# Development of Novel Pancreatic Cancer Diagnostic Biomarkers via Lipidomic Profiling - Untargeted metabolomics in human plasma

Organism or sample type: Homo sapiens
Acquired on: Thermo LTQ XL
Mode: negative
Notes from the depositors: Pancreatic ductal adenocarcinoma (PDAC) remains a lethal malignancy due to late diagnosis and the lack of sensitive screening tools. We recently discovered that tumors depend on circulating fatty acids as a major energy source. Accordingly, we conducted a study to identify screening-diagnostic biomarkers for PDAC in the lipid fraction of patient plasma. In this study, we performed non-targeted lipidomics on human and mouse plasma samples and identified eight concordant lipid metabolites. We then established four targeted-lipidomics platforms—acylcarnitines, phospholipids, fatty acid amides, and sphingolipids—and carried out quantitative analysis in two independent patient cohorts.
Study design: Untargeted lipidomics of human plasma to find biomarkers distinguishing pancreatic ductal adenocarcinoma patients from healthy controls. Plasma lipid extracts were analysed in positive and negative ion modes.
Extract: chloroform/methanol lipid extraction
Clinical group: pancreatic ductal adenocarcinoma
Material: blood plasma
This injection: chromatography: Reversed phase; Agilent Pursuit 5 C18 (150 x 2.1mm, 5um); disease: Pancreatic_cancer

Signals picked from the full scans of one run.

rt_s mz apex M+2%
322 293.174 6.0e4 -
322 393.254 1.3e5 -
322 139.007 4.2e4 -
323 483.252 6.0e4 -
325 885.544 2.6e5 16
325 419.254 6.7e4 -
325 321.278 1.8e5 -
326 192.972 3.9e4 -
327 343.993 4.8e4 -
327 861.545 8.2e4 -
328 145.725 3.5e4 -
328 172.966 3.2e4 -
329 677.496 3.5e4 -
330 154.974 8.2e4 -
330 110.984 4.2e4 -
331 218.971 4.5e4 -
331 432.359 3.1e4 -
331 327.263 6.3e4 -
333 842.550 2.2e4 -
333 162.982 2.1e4 -
337 887.559 2.6e4 -
337 316.946 2.0e4 -
337 145.737 1.4e4 -
340 862.574 1.2e4 -
341 128.974 1.5e4 -
343 846.581 2.9e4 -
343 192.972 1.2e4 -
346 138.019 1.1e4 -
346 653.496 1.6e4 -
346 695.507 1.5e4 -
348 499.376 3.8e4 -
349 381.336 1.2e4 -
350 679.511 2.7e4 -
351 138.019 1.1e4 -
352 157.011 2.4e4 -
353 113.989 1.0e4 -
356 729.610 4.7e4 -
357 102.957 1.6e4 -
358 248.959 1.0e5 -
358 384.933 1.0e4 -
